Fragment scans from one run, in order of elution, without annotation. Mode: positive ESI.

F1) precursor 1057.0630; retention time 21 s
97.9499 -- 5,
121.0654 -- 20,
136.0610 -- 100,
137.0622 -- 12,
138.0905 -- 7,
699.1726 -- 6,
922.0104 -- 19,
923.0026 -- 9

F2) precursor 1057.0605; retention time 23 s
63.0416 -- 6,
121.0650 -- 8,
134.0757 -- 6,
136.0613 -- 100,
137.0629 -- 9,
138.0915 -- 26,
168.0537 -- 6,
175.0029 -- 5,
186.0230 -- 7,
257.1140 -- 6,
616.7780 -- 6,
647.9125 -- 6,
922.0114 -- 15,
923.0174 -- 6

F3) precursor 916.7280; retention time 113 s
131.1184 -- 73,
164.0018 -- 100,
344.2719 -- 47,
453.9552 -- 64,
509.3955 -- 39,
540.8365 -- 58,
564.7929 -- 42,
613.1552 -- 36,
634.9393 -- 67,
651.9062 -- 45,
657.8376 -- 47,
716.7116 -- 79,
721.1248 -- 64,
750.1840 -- 45,
752.6088 -- 41,
825.2462 -- 48,
834.6839 -- 47

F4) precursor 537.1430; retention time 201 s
136.0719 -- 10,
149.0200 -- 9,
177.0195 -- 9,
195.0277 -- 9,
205.0167 -- 57,
209.0028 -- 9,
223.0255 -- 100,
224.0347 -- 10,
241.0387 -- 51,
241.0774 -- 9,
242.0429 -- 19,
337.0915 -- 10,
371.0791 -- 35,
372.0857 -- 17,
390.0879 -- 9,
422.9993 -- 9,
443.0142 -- 11,
445.1631 -- 9

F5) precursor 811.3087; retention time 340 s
67.0722 -- 14,
116.9960 -- 17,
129.1004 -- 14,
135.0051 -- 11,
184.0751 -- 11,
185.0782 -- 13,
229.0648 -- 12,
233.0321 -- 12,
253.1075 -- 16,
326.9106 -- 11,
327.0687 -- 13,
388.9229 -- 14,
409.1524 -- 13,
411.1578 -- 13,
425.1392 -- 100,
426.1403 -- 36,
427.1340 -- 13,
448.8577 -- 14

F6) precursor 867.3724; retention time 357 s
157.0433 -- 8,
177.0618 -- 8,
190.0463 -- 8,
218.0799 -- 7,
230.0766 -- 7,
350.8310 -- 7,
385.1800 -- 9,
415.9924 -- 7,
438.1962 -- 8,
448.4321 -- 8,
453.1651 -- 100,
454.1117 -- 7,
454.1716 -- 28,
454.9932 -- 7,
455.1661 -- 18,
606.5670 -- 7,
781.9109 -- 7,
795.5886 -- 7

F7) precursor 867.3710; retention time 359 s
86.0931 -- 5,
123.1137 -- 5,
212.1702 -- 5,
220.8127 -- 6,
283.2160 -- 5,
311.9507 -- 5,
312.1684 -- 5,
435.4032 -- 5,
437.1905 -- 11,
449.8984 -- 5,
453.1662 -- 100,
454.1704 -- 44,
456.1841 -- 5,
476.8839 -- 5,
505.9556 -- 5,
515.2265 -- 5,
605.5641 -- 6,
695.4150 -- 5

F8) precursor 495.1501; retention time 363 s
98.9769 -- 12,
102.0549 -- 15,
153.0928 -- 12,
178.8892 -- 10,
207.0190 -- 9,
214.0798 -- 13,
233.0503 -- 9,
238.0445 -- 9,
292.0419 -- 13,
324.2849 -- 9,
342.0773 -- 12,
353.2295 -- 10,
372.2026 -- 10,
429.0761 -- 10,
437.1928 -- 100,
438.1949 -- 34,
438.2742 -- 9,
439.1944 -- 10

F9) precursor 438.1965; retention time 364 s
114.9643 -- 5,
119.0844 -- 5,
121.0994 -- 5,
126.0067 -- 4,
132.0625 -- 6,
135.0766 -- 4,
145.0501 -- 6,
164.9297 -- 4,
177.0275 -- 4,
276.0097 -- 6,
296.3481 -- 5,
297.0397 -- 7,
302.8648 -- 5,
303.1212 -- 17,
304.1191 -- 5,
315.7575 -- 6,
407.1803 -- 5,
438.1951 -- 100

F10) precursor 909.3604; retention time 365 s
341.3128 -- 7,
364.0558 -- 6,
437.1933 -- 100,
437.2551 -- 7,
438.1951 -- 26,
490.1629 -- 9,
491.1340 -- 18,
492.1283 -- 9,
495.1468 -- 21,
495.2725 -- 6,
496.1505 -- 6,
497.1514 -- 7,
498.1655 -- 6,
499.1623 -- 8,
500.1675 -- 6,
511.1197 -- 6,
867.3359 -- 5,
907.3284 -- 5

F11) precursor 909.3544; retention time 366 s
199.2284 -- 5,
308.8445 -- 8,
437.1931 -- 100,
437.2680 -- 6,
438.0197 -- 5,
438.1951 -- 43,
438.3036 -- 8,
439.2000 -- 15,
471.1844 -- 7,
490.1415 -- 8,
491.1385 -- 8,
492.1373 -- 5,
495.1511 -- 34,
495.2182 -- 6,
496.1549 -- 6,
497.1521 -- 6,
499.1660 -- 23,
631.6183 -- 6

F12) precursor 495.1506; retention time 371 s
120.0778 -- 10,
142.9415 -- 11,
184.0713 -- 11,
202.1089 -- 14,
227.0564 -- 12,
259.0686 -- 12,
259.0942 -- 13,
278.8937 -- 11,
280.1167 -- 11,
310.9158 -- 12,
335.1892 -- 14,
349.1614 -- 17,
381.8207 -- 12,
382.0033 -- 10,
437.1906 -- 100,
438.1986 -- 37,
451.1684 -- 11,
454.9510 -- 11

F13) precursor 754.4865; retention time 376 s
110.1039 -- 10,
146.9814 -- 10,
184.0727 -- 35,
255.0974 -- 10,
338.2825 -- 10,
339.0910 -- 9,
358.2497 -- 9,
376.2556 -- 9,
400.0605 -- 9,
437.1905 -- 100,
438.1911 -- 20,
439.1956 -- 21,
559.9517 -- 8,
575.5104 -- 14,
579.0065 -- 8,
608.0566 -- 11,
695.5199 -- 8,
751.4641 -- 9

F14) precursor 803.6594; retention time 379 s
83.0856 -- 11,
129.1004 -- 10,
154.1990 -- 10,
184.0744 -- 100,
185.0779 -- 9,
339.2923 -- 9,
343.1846 -- 8,
393.1208 -- 9,
399.3649 -- 8,
425.1895 -- 8,
435.9467 -- 8,
463.8471 -- 10,
563.1594 -- 8,
605.5738 -- 13,
648.1000 -- 9,
661.6004 -- 9,
684.3878 -- 8,
756.4745 -- 13

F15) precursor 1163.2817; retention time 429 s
104.1034 -- 12,
174.0436 -- 10,
183.9252 -- 11,
209.0258 -- 12,
239.0914 -- 11,
241.7792 -- 17,
242.2834 -- 100,
243.2862 -- 19,
440.1947 -- 14,
477.3833 -- 9,
566.4050 -- 10,
751.2352 -- 10,
761.5953 -- 11,
771.3196 -- 10,
809.6165 -- 10,
920.0106 -- 12,
922.0095 -- 22,
1161.1438 -- 11

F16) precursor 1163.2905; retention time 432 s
172.0407 -- 14,
200.0682 -- 13,
223.1913 -- 16,
242.2838 -- 100,
243.2870 -- 13,
244.2923 -- 13,
247.1439 -- 10,
251.9578 -- 13,
349.2435 -- 14,
481.3792 -- 11,
578.5095 -- 12,
662.6447 -- 11,
701.9364 -- 12,
809.5671 -- 13,
859.9238 -- 11,
922.0201 -- 23,
958.8506 -- 16,
998.3420 -- 11

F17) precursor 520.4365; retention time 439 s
120.0757 -- 8,
125.0024 -- 7,
149.0200 -- 6,
180.9583 -- 7,
181.0145 -- 7,
183.8956 -- 8,
184.0712 -- 97,
185.9473 -- 7,
188.1495 -- 8,
214.1642 -- 6,
239.1008 -- 8,
242.2820 -- 100,
243.2881 -- 13,
264.9862 -- 7,
270.0418 -- 7,
299.0509 -- 7,
300.1175 -- 7,
341.3094 -- 6

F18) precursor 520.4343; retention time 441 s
76.9780 -- 11,
116.0732 -- 9,
119.0822 -- 12,
124.9996 -- 18,
149.0211 -- 13,
169.1327 -- 9,
182.1072 -- 11,
184.0715 -- 39,
190.1533 -- 12,
201.9987 -- 9,
219.1734 -- 9,
226.0361 -- 9,
242.2842 -- 100,
243.2861 -- 23,
299.9555 -- 10,
301.1375 -- 24,
325.2090 -- 9,
335.2001 -- 11

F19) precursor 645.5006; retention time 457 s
84.0506 -- 15,
133.0828 -- 15,
134.0873 -- 13,
164.9195 -- 16,
165.1187 -- 14,
223.8983 -- 13,
293.0039 -- 13,
298.1645 -- 15,
343.2197 -- 15,
345.2406 -- 100,
346.2484 -- 31,
347.2454 -- 14,
400.2592 -- 13,
422.3291 -- 15,
488.4787 -- 13,
545.3251 -- 13,
610.2298 -- 12,
643.5296 -- 13

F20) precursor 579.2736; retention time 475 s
93.0684 -- 13,
95.0813 -- 12,
156.0760 -- 11,
201.0761 -- 14,
216.0856 -- 11,
223.0873 -- 13,
237.0948 -- 10,
245.1354 -- 11,
264.2619 -- 20,
321.2495 -- 10,
322.2479 -- 12,
345.2393 -- 11,
367.2911 -- 12,
440.4078 -- 11,
445.2069 -- 13,
561.2737 -- 13,
576.4194 -- 25,
579.2755 -- 100

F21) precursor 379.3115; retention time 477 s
85.9199 -- 12,
131.0571 -- 12,
134.0828 -- 10,
149.1046 -- 12,
155.0816 -- 10,
156.9414 -- 11,
166.9220 -- 10,
182.0840 -- 23,
183.0770 -- 11,
184.0709 -- 24,
195.0896 -- 11,
203.1446 -- 13,
204.0892 -- 10,
232.0742 -- 14,
233.0716 -- 12,
337.1940 -- 10,
359.3437 -- 21,
379.3110 -- 100

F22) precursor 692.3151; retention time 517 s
121.1018 -- 9,
122.8670 -- 8,
125.0000 -- 12,
133.0927 -- 9,
184.0728 -- 100,
185.0767 -- 10,
242.1343 -- 8,
265.2713 -- 9,
282.2806 -- 10,
338.1113 -- 9,
351.2117 -- 9,
379.2969 -- 10,
551.5232 -- 16,
552.5181 -- 9,
560.0372 -- 8,
672.3441 -- 8,
690.7012 -- 9,
692.3157 -- 24

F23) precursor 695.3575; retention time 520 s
86.0987 -- 16,
151.0606 -- 15,
184.0723 -- 22,
186.0747 -- 16,
346.4036 -- 16,
396.1104 -- 15,
526.2816 -- 14,
550.5325 -- 18,
551.5007 -- 21,
552.5493 -- 15,
553.5474 -- 18,
581.2399 -- 45,
582.2389 -- 28,
637.3023 -- 37,
638.3035 -- 21,
638.4308 -- 15,
659.2881 -- 100,
660.2968 -- 27

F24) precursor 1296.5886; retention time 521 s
204.0864 -- 4,
414.7816 -- 5,
533.8972 -- 4,
583.2766 -- 6,
637.3039 -- 31,
638.3086 -- 27,
639.3127 -- 17,
647.2811 -- 6,
654.3316 -- 6,
656.3337 -- 8,
657.8024 -- 5,
659.2870 -- 100,
660.2866 -- 61,
661.2952 -- 13,
677.2864 -- 6,
677.3549 -- 5,
977.9313 -- 5,
1296.5874 -- 7

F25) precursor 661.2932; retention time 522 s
619.1706 -- 4,
640.5270 -- 4,
658.5470 -- 4,
659.2870 -- 100,
659.4126 -- 4,
661.2927 -- 16

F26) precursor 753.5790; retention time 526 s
89.1092 -- 15,
121.0974 -- 18,
146.9810 -- 49,
184.0737 -- 100,
185.0758 -- 26,
265.2551 -- 15,
361.2705 -- 26,
551.5002 -- 18,
570.5170 -- 43,
571.5192 -- 22,
573.4859 -- 52,
574.5605 -- 16,
611.3461 -- 15,
694.5166 -- 46,
695.5128 -- 18,
697.4791 -- 16,
698.4819 -- 22,
753.5844 -- 26

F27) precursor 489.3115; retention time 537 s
111.0676 -- 13,
116.9917 -- 12,
120.0823 -- 16,
123.1293 -- 13,
135.1184 -- 12,
195.8144 -- 14,
307.1126 -- 11,
307.1421 -- 12,
332.0814 -- 12,
363.2108 -- 13,
389.3976 -- 10,
409.2899 -- 10,
423.3351 -- 12,
446.2477 -- 13,
451.3926 -- 11,
473.2924 -- 11,
487.3332 -- 12,
489.3147 -- 100

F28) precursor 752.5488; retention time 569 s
124.9936 -- 16,
164.9937 -- 16,
184.0712 -- 100,
185.0757 -- 21,
215.1399 -- 16,
361.2768 -- 23,
362.2624 -- 15,
363.2847 -- 26,
551.5031 -- 15,
561.5243 -- 18,
563.5001 -- 21,
571.4727 -- 20,
694.5074 -- 21,
695.4645 -- 26,
696.4579 -- 22,
697.4772 -- 20,
749.6201 -- 24,
750.5294 -- 20

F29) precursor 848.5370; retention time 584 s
87.0475 -- 8,
100.9873 -- 7,
146.9789 -- 12,
184.0720 -- 100,
185.0950 -- 8,
253.8480 -- 8,
268.0040 -- 7,
423.3430 -- 7,
662.6049 -- 12,
721.4906 -- 11,
723.4911 -- 9,
758.5612 -- 8,
780.5562 -- 25,
781.5483 -- 12,
790.5732 -- 13,
792.5748 -- 10,
844.6685 -- 8,
846.6978 -- 9

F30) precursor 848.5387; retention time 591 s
138.1110 -- 10,
177.1151 -- 11,
181.1056 -- 10,
184.0724 -- 100,
185.0772 -- 16,
191.1060 -- 11,
200.1217 -- 9,
263.2355 -- 9,
443.1657 -- 9,
597.4892 -- 13,
661.6186 -- 16,
721.4600 -- 14,
780.5557 -- 23,
781.5487 -- 35,
782.5567 -- 15,
783.5532 -- 15,
807.9969 -- 10,
846.7103 -- 9

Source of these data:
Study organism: Homo sapiens
Acquired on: maXis
Preparation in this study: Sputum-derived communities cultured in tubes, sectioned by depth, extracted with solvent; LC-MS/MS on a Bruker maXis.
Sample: material: sputum culture section
Dataset: 3D WinCF Tubes
